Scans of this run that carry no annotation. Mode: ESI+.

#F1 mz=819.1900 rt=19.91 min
221.129:6 475.091:4 611.176:6 621.432:4 624.083:3 625.129:15 697.948:5 699.105:32 711.296:10 712.201:16 713.146:100 727.202:9 728.307:20 729.158:77 787.089:54 801.051:41 801.797:3 803.202:5

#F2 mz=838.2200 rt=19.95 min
357.012:5 460.899:3 506.350:4 507.058:4 521.262:4 729.517:4 730.677:7 747.150:9 761.492:5 778.038:4 780.872:4 789.222:18 791.614:14 802.141:4 803.194:4 805.276:3 819.558:8 821.056:100

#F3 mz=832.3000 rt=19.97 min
280.999:15 299.010:3 341.041:3 355.075:15 371.098:10 429.068:35 445.108:13 503.099:71 519.146:10 725.281:4 739.319:4 739.953:3 741.139:100

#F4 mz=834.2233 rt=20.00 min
281.017:7 283.204:5 298.932:6 355.125:7 373.161:6 429.170:11 430.369:7 431.135:13 447.081:5 503.014:18 504.221:22 505.091:36 727.168:23 741.902:13 743.090:83 785.108:18 799.042:7 817.049:100

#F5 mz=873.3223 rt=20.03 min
757.097:27 787.181:23 788.092:64 788.853:36 791.331:32 797.409:24 812.886:100 813.695:38 815.239:85 826.793:23 831.131:27 832.282:21 835.381:21 836.984:73 837.743:28 854.950:21 855.657:88 856.672:46

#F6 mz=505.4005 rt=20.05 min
281.084:19 282.097:14 283.120:39 317.322:9 329.293:21 331.323:9 361.168:13 402.987:9 420.360:30 445.140:20 447.347:29 461.287:15 462.199:10 469.914:15 487.299:100 488.372:29 496.836:97 497.662:28

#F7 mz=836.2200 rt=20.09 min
371.005:15 429.108:15 431.178:23 507.155:22 728.652:23 729.314:20 744.094:14 745.140:67 751.152:33 772.902:14 776.597:20 778.376:18 798.053:14 800.957:22 802.925:14 817.186:15 818.564:62 819.305:100

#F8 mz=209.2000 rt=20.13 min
109.105:3 139.106:27 149.075:76 151.163:10 152.149:5 153.163:7 163.125:4 167.052:56 167.921:3 173.184:3 181.212:4 191.039:100 192.144:3

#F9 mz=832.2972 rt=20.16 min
355.063:25 429.163:7 503.146:27 536.055:10 609.029:19 610.138:52 669.112:8 670.058:21 740.647:8 741.259:17 743.097:11 744.059:100 745.062:19 747.038:13 774.260:9 813.942:13 814.815:12 815.812:23

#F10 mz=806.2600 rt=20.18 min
163.061:3 237.080:100 238.080:26 239.076:25 311.098:7 313.095:3

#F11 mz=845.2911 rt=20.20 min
237.146:19 463.473:22 680.530:18 683.128:18 729.185:26 740.926:29 757.178:78 759.435:28 760.684:57 763.505:25 784.942:60 785.803:30 787.109:37 798.683:33 800.940:34 801.820:19 826.795:36 827.469:100

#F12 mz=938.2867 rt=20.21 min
147.067:5 149.046:12 207.035:3 221.085:9 223.064:11 225.044:10 237.080:66 266.999:15 281.052:33 285.011:33 299.062:17 311.098:3 341.019:51 355.071:100 359.029:29 371.104:3 415.036:4 429.090:12

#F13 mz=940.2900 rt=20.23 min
149.045:20 223.064:18 225.042:15 237.080:92 238.081:24 266.999:26 281.052:32 282.054:15 285.010:38 299.064:26 341.018:50 342.019:27 343.017:26 355.070:100 356.071:51 357.069:67 359.031:29 429.088:14

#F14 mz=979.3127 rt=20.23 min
461.008:22 569.975:23 645.035:26 676.622:20 763.730:32 777.513:27 796.114:24 808.606:22 837.227:34 853.459:38 863.341:31 890.965:30 893.999:100 916.296:29 918.551:21 943.801:47 958.054:34 960.609:29

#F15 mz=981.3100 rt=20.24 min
364.122:34 475.376:45 579.456:47 614.534:32 687.286:52 739.240:58 760.470:35 774.621:32 865.639:39 866.946:88 891.115:64 895.831:75 908.782:46 919.892:40 934.642:50 937.264:28 962.794:100 963.680:52

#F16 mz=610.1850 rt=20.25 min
147.066:5 149.045:14 221.085:32 239.096:8 267.000:12 281.052:21 285.011:21 299.062:12 326.966:3 344.977:3 355.071:100 400.986:15 415.038:11 418.996:4 489.057:2

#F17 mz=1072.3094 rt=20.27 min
269.108:5 325.011:5 355.061:12 356.197:7 372.006:8 429.098:10 430.199:5 445.086:3 503.138:5 504.130:9 577.264:5 603.587:8 1014.538:5 1036.429:15 1037.445:28 1038.314:100 1055.614:4 1061.111:4

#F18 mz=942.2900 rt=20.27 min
149.045:31 191.027:22 223.063:31 237.080:81 238.082:37 239.076:45 282.054:27 283.046:39 285.010:29 299.062:28 341.018:44 343.016:54 355.071:56 356.071:70 357.068:100 358.067:43 361.028:36 412.383:21

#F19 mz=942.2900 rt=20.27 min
355.029:11 356.018:12 357.025:21 358.080:5 358.993:5 373.126:5 429.080:22 430.042:20 431.025:40 432.098:16 433.005:14 447.109:9 505.099:6 521.127:5 891.535:7 892.510:28 893.186:100 907.194:34

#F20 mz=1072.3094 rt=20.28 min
251.084:3 267.078:4 269.061:3 281.041:13 341.081:5 355.098:28 371.051:10 415.068:4 429.066:28 445.181:3 503.204:24 577.277:3 725.116:3 836.186:3 976.573:3 1012.460:3 1021.454:5 1037.073:100

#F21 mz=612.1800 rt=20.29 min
149.045:20 221.085:34 222.085:10 223.081:15 239.096:10 267.000:11 268.996:8 281.052:19 283.049:13 285.010:18 287.008:14 299.062:11 301.060:9 355.071:61 356.071:38 357.068:100 402.983:20 417.035:12

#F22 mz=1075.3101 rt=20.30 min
251.191:7 281.054:9 296.229:5 325.098:9 355.043:6 356.022:11 356.961:8 371.164:6 429.437:22 446.662:5 504.449:7 506.870:3 565.328:3 800.087:5 802.195:15 1038.774:5 1040.164:100 1040.787:8

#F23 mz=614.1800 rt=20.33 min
149.045:17 221.085:23 222.085:13 223.081:26 268.996:11 283.049:19 285.010:8 287.007:19 301.060:11 355.070:17 356.071:25 357.068:100 358.069:43 359.066:57 402.983:12 404.981:13 417.035:9 419.033:12

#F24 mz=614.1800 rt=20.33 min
221.092:3 223.066:5 283.073:4 284.082:2 355.075:20 356.081:25 357.070:100 358.061:45 359.060:69 373.049:5 374.119:2 375.087:4 581.194:11 597.084:9

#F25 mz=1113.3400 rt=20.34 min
728.284:52 923.179:42 1027.922:66 1028.552:100 1083.660:16

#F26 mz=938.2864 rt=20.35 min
149.045:17 207.033:4 221.084:8 223.064:14 225.043:9 237.080:69 266.998:16 281.052:38 285.010:32 299.062:19 304.067:4 341.018:54 355.070:100 359.029:32 400.979:5 415.042:6 429.089:10 780.938:4

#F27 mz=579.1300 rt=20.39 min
221.191:94 222.063:61 223.111:41 240.113:13 240.969:16 281.131:28 282.127:22 283.012:59 301.159:14 355.166:18 356.224:48 357.056:100 415.189:19 416.124:20 417.030:86 490.230:17 491.079:76 570.624:10

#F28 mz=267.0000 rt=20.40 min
250.968:1 251.978:1 267.000:100

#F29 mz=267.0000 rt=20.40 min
109.030:12 123.143:27 125.165:9 128.950:16 143.096:10 154.912:9 169.030:27 172.014:15 176.106:44 183.166:10 184.921:7 203.061:29 207.143:20 209.070:46 225.183:15 249.277:100 251.969:84 253.139:10

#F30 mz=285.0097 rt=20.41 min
137.164:3 185.114:6 220.998:2 225.012:5 229.087:5 256.181:4 267.258:14 269.013:100

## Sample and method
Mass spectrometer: LTQ Velos ETD
Sample: method: LC-MS/MS lipidomics, positive mode; run type: blank
Title: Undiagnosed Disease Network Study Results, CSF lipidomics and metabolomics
